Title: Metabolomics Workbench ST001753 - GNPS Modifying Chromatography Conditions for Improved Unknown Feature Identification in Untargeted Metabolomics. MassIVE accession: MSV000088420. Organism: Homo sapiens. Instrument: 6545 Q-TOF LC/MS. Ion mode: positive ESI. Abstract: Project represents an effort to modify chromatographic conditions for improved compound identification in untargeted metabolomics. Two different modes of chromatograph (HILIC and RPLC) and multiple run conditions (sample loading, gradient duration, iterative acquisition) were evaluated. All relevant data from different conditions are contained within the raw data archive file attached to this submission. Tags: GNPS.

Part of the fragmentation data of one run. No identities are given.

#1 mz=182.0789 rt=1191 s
strong (>30%): 55.0535 124.0833 136.0712 154.0851 164.1073 182.0757
medium (5-30%): 43.0172 110.0565

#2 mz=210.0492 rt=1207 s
strong (>30%): 118.9991 124.0833 165.1011
medium (5-30%): 111.0636 165.1311

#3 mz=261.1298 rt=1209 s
strong (>30%): 261.1291
medium (5-30%): 98.0656 103.0134 138.0975 214.2143

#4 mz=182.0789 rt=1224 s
strong (>30%): 182.0769
medium (5-30%): 78.0414 83.0851 84.0514 110.0574 124.0820
weak (<5%): 124.1168

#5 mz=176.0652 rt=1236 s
strong (>30%): 87.0428 117.0542 132.0795
medium (5-30%): 132.1153

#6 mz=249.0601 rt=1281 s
strong (>30%): 249.0596
medium (5-30%): 94.0255 118.9944 133.0998
weak (<5%): 203.0389

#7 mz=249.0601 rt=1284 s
strong (>30%): 136.1097 249.0581
medium (5-30%): 78.9844 107.0482 117.9888 118.9973 132.0426 166.0967 231.1222 232.0226

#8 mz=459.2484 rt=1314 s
strong (>30%): 45.0454
medium (5-30%): 59.0596 73.0631 86.0921 101.0594 103.0371 119.0840 133.0845 191.1361 209.1176 249.0572 279.1488 397.1993
weak (<5%): 203.1008 251.1221 271.1176 281.1345 295.0772

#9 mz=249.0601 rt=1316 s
strong (>30%): 118.9961 249.0602
medium (5-30%): 111.0455 117.9845 120.0106 207.1239
weak (<5%): 118.0228 119.0422 131.0848 207.1657

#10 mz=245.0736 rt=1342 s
strong (>30%): 245.0732
medium (5-30%): 57.0694 125.0322 126.1282 227.1776
weak (<5%): 184.9865

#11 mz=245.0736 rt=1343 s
strong (>30%): 245.0729
medium (5-30%): 158.1252 160.0969 200.1261 204.0661
weak (<5%): 172.1075 216.9612

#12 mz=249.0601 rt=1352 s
strong (>30%): 249.0600
medium (5-30%): 117.9856 118.9914 139.0709 231.1886
weak (<5%): 57.0686 118.0220 213.1670 231.2181

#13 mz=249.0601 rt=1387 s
strong (>30%): 249.0583
medium (5-30%): 86.0322 117.9845 145.1042 161.0952 231.1554 232.1702
weak (<5%): 86.0671 134.0922 145.1389 161.1379 165.1130 217.1302

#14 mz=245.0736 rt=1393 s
strong (>30%): 57.0694 214.1332 245.0718
medium (5-30%): 40.9620 160.0321 217.0973
weak (<5%): 228.2344

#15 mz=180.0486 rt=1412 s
strong (>30%): 148.0738
medium (5-30%): 86.0599 148.0963

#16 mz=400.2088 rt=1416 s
strong (>30%): 184.0723
medium (5-30%): 104.1070 185.0766 382.1900 400.2068
weak (<5%): 61.0268 89.0601 98.9857 137.0621 152.0792 177.1637 195.0270 217.1426 227.0863 253.1377 345.2777 383.1100

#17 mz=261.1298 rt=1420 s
strong (>30%): 261.1288
weak (<5%): 138.0880

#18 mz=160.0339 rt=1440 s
strong (>30%): 58.0672 72.0789 123.0785 145.0888
medium (5-30%): 128.0586 132.0385

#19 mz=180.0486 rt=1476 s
strong (>30%): 81.0693 94.0382
medium (5-30%): 81.0998 147.1118

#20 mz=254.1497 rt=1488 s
strong (>30%): 110.0709 208.1419
medium (5-30%): 95.0600 99.0789 112.0886 167.1138 200.1366 209.1247 213.1172 254.1493
weak (<5%): 122.0941 154.0793 180.0718 190.1300 193.1238

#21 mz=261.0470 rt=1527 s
strong (>30%): 43.0181 95.0466 133.0951 135.1185
medium (5-30%): 244.1473
weak (<5%): 43.0399 95.0855 135.1658

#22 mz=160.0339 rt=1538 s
strong (>30%): 62.9810 72.0826 160.0315
weak (<5%): 63.0192 72.1067

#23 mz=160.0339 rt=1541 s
strong (>30%): 100.0757 132.0797 145.0852 160.0312
weak (<5%): 132.1221

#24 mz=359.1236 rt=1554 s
strong (>30%): 359.1227
medium (5-30%): 177.0879 239.0974
weak (<5%): 45.0335 59.0621 113.0573 113.0927 123.0422 163.0736 197.0752 203.0786 222.0735 242.9661 243.1019 283.1465 287.0946 290.9948 311.1525

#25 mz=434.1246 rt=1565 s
strong (>30%): 160.0336 297.0786
medium (5-30%): 434.1217
weak (<5%): 118.0850 161.0339 252.1208 298.0837

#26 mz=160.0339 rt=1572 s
strong (>30%): 60.0811 100.0754 145.0905 160.0360
medium (5-30%): 115.0525
weak (<5%): 145.1382

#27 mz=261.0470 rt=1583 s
strong (>30%): 185.0100
medium (5-30%): 257.9326

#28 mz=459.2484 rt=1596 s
strong (>30%): 45.0454 119.0851
medium (5-30%): 111.0023 139.0717 183.0613 197.0751 210.0509 237.1080 271.1562 377.2503 441.7696
weak (<5%): 89.0559 137.0573 247.0482 382.2071 390.9865

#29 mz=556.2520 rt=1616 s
strong (>30%): 184.0724 556.2508
medium (5-30%): 89.0602 133.0871
weak (<5%): 45.0455 59.0591 71.0862 86.0969 101.0603 104.1090 193.0846 216.9183 255.1215 371.2172 374.1458 381.2599 439.1704 489.2005

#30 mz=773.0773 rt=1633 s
strong (>30%): 398.0333 523.0463
medium (5-30%): 148.0021 524.0481 648.0577 773.0767
weak (<5%): 184.0732

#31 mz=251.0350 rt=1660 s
strong (>30%): 126.0216
medium (5-30%): 44.0508 108.0096
weak (<5%): 126.1630 196.9656

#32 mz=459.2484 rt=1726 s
strong (>30%): 45.0452
medium (5-30%): 119.0844 224.0139 226.0405 401.0884
weak (<5%): 123.0372 155.0995 304.1242 415.1980 442.7995

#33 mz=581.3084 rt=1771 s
strong (>30%): 57.0319 59.0592 155.0061 339.2885 427.3022 537.5267
medium (5-30%): 97.0636 123.1155 184.0707 185.0756 243.0236 243.0511 247.1734 293.1038 299.3011 338.1140 349.1813 563.2861

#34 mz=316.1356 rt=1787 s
strong (>30%): 43.0544 173.0420 196.0908 201.0556 202.0659 236.1223 258.0645 316.1327
medium (5-30%): 83.0120 137.1263 155.0134 158.0813 194.9601 243.0542 254.1323 274.1151 288.0799 298.1230

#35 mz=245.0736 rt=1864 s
strong (>30%): 245.0727
medium (5-30%): 72.0776 132.0660 155.0743 243.2485

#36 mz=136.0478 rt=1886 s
strong (>30%): 72.0792 83.0597 91.0552 93.0521 119.0332 121.0870
medium (5-30%): 83.0923 85.0337 93.0811 136.0491

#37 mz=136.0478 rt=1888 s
strong (>30%): 78.0415 108.0580 119.0629
weak (<5%): 108.1067

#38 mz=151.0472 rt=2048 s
strong (>30%): 45.0348 79.0526 92.0478
medium (5-30%): 109.0780
weak (<5%): 45.0594

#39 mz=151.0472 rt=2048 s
strong (>30%): 57.0696 65.0380 81.0457 95.0854
medium (5-30%): 121.0638 123.1115

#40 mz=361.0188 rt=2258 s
strong (>30%): 361.0193
medium (5-30%): 71.0666 178.0836 184.0694 222.1465
weak (<5%): 45.0437 223.1167 281.2874 329.1508

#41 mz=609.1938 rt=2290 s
strong (>30%): 147.0753 463.1245
medium (5-30%): 130.0506 148.0773 355.0687 464.1268 565.5712
weak (<5%): 45.0461 84.0431 107.0828 221.0837 299.3016 317.0511 347.1805 446.0981 473.3929

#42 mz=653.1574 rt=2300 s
strong (>30%): 361.0208 507.0898
medium (5-30%): 133.0848 166.0508 184.0721 309.2802 360.9858 414.9579 508.0929 637.3073
weak (<5%): 490.0554 592.3560

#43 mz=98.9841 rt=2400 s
strong (>30%): 80.9737
medium (5-30%): 62.9633 98.9842

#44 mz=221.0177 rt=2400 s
strong (>30%): 149.0960 159.0926 221.0178
weak (<5%): 107.9553

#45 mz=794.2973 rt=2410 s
strong (>30%): 537.1938 794.2974
medium (5-30%): 104.1062 280.0907 361.2052
weak (<5%): 221.0165 448.1433 521.4443 538.1953

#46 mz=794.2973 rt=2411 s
strong (>30%): 537.1938 794.2966
medium (5-30%): 104.1062 280.0905 538.2010
weak (<5%): 184.0714 272.1240 361.2045 531.1382 537.1368

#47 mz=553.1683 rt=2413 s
strong (>30%): 104.1065 296.0663
medium (5-30%): 297.0670
weak (<5%): 45.0452 184.0746 291.1369 553.1601

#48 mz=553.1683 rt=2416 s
strong (>30%): 296.0644
medium (5-30%): 104.1073 236.9918 297.0695
weak (<5%): 105.1110 553.1640

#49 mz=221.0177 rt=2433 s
strong (>30%): 163.1204 176.9912 221.0163
medium (5-30%): 146.9792 204.1453

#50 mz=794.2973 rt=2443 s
strong (>30%): 537.1929 794.2980
medium (5-30%): 104.1069 280.0912 538.1990
weak (<5%): 272.1230 361.2055

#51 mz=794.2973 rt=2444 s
strong (>30%): 537.1933 794.2957
medium (5-30%): 104.1072 280.0904 538.1965
weak (<5%): 272.1209 361.2052

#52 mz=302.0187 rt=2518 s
strong (>30%): 70.0652 112.0997 199.0150
medium (5-30%): 88.0773 140.0031 143.0020 156.9814 170.9960 171.0200 183.9908 186.0060 194.0131 196.0268 212.0225 257.0201 258.0268 259.0279 284.2991

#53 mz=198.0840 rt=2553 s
strong (>30%): 72.0808 153.0619
medium (5-30%): 181.0510
weak (<5%): 183.9317

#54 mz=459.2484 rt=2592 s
strong (>30%): 45.0453 119.0861
medium (5-30%): 46.0489 120.0909 181.1244 197.0737 220.0620 281.1341 295.1147
weak (<5%): 119.1267 339.0270 415.2053

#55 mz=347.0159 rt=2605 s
strong (>30%): 113.1070 187.0519 197.0362 259.0366 303.0244 347.0147
medium (5-30%): 45.0453 96.0787 112.0971 195.0208 200.0136 213.0333 215.0214 215.0473 241.0240 243.0058 273.2080 285.0142

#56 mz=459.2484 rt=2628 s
strong (>30%): 45.0452 119.0859
medium (5-30%): 85.0278 123.0808 135.0792 138.0647 441.8005
weak (<5%): 89.0581 100.1094 213.0496 316.8682 357.1476 403.1100 425.2388

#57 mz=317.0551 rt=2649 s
strong (>30%): 271.0497 317.0559
medium (5-30%): 213.0457 227.0616 256.2617 299.0047 299.0394
weak (<5%): 123.0419 141.0669 169.0595 184.0737 210.1879 238.1842 243.0546 257.0300 258.0457 272.0539 289.0630

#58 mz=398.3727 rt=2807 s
strong (>30%): 45.0453
medium (5-30%): 80.9467 107.0841 205.0109 237.1075 270.1708 352.2685
weak (<5%): 111.1142 151.0723 159.1143 205.0363 243.0933

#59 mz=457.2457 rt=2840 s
strong (>30%): 45.0456 293.1585
medium (5-30%): 121.0622 131.9965 133.0871 137.0560 140.1020 159.0220 282.0497 282.1861 295.1538 311.1817 359.1885 379.8004 390.3770 398.1893 411.9684
weak (<5%): 293.2046

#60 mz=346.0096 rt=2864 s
strong (>30%): 112.0992 113.1036 168.0339 212.0221 243.0050 258.0288
medium (5-30%): 45.0454 70.0636 84.9614 122.0822 186.0065 186.0635 196.0316 197.0329 200.0129 220.1501 278.9999 302.0197

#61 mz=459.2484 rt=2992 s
strong (>30%): 45.0455 119.0841 361.0190
medium (5-30%): 135.0765 254.1137 367.8358 413.9709 441.7973
weak (<5%): 133.0834 360.2081 361.1601 362.0148 413.7990

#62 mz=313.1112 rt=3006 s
strong (>30%): 313.1100
medium (5-30%): 148.0844 158.0906 180.0731 255.1073
weak (<5%): 69.0685 115.0377 131.0798 139.0761 181.0553 181.0842 182.0453 211.1169 223.1130 223.1310 251.1053 256.0866 269.1151

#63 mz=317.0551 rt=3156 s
strong (>30%): 271.0485 317.0542
medium (5-30%): 81.0685 169.0532 213.0431 219.0833 243.0517 272.0571 299.0411 300.0450
weak (<5%): 45.0461 71.0725 184.0744 190.0971 255.0535 257.1091 299.0166 300.1897

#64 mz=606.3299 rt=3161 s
strong (>30%): 251.1487 606.3295
medium (5-30%): 110.0711 166.0606 223.1548 234.1226 252.1525 437.2300 549.7878 550.2895
weak (<5%): 159.0883 175.1183 207.1613 224.1579 235.1276 550.7925 559.3518 566.2691

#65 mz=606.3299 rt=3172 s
strong (>30%): 251.1492 606.3301
medium (5-30%): 86.0966 110.0710 166.0604 223.1534 234.1231 252.1500 324.1465 437.2280 549.7893 550.2853 550.7925 597.3252
weak (<5%): 167.0609 224.1582 233.1379 566.2672

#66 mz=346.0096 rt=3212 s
strong (>30%): 112.0989 258.0286 303.0252
medium (5-30%): 140.0032 141.0091 158.0132 158.9981 168.0347 185.0331 186.0069 187.0508 197.0348 198.0067 199.0138 208.1012 212.0218 243.0059 302.0191

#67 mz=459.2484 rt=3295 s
strong (>30%): 45.0452
medium (5-30%): 109.0617 112.0530 119.0824 131.0894 135.0749 147.1098 253.2262 313.0135 329.1616
weak (<5%): 133.0861 260.1605 311.1273 361.0210 413.2195

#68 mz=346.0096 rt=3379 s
strong (>30%): 112.0991 199.0162 258.0312 285.0160
medium (5-30%): 84.9610 96.0689 154.0194 166.0171 181.9961 187.0550 196.0356 197.0347 212.0239 214.0618 215.0460 243.0057 302.0369 333.0536

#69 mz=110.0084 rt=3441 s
strong (>30%): 68.9830
medium (5-30%): 65.9719 69.0443 80.0488 83.0597 95.0711 110.0079

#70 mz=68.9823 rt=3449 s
strong (>30%): 40.9879 42.0338

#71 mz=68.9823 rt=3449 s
strong (>30%): 42.0330

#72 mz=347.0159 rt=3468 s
strong (>30%): 45.0455 187.0497 197.0357 213.0297 215.0463 232.9658 285.0130 303.0224 347.0155
medium (5-30%): 112.9923 143.0263 168.0320 171.0516 182.9553 186.0610 196.0254 196.9998 299.3101

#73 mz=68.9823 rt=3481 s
strong (>30%): 42.0337 42.3064
medium (5-30%): 40.9875

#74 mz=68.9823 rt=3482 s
strong (>30%): 41.0389 42.0338 64.9974
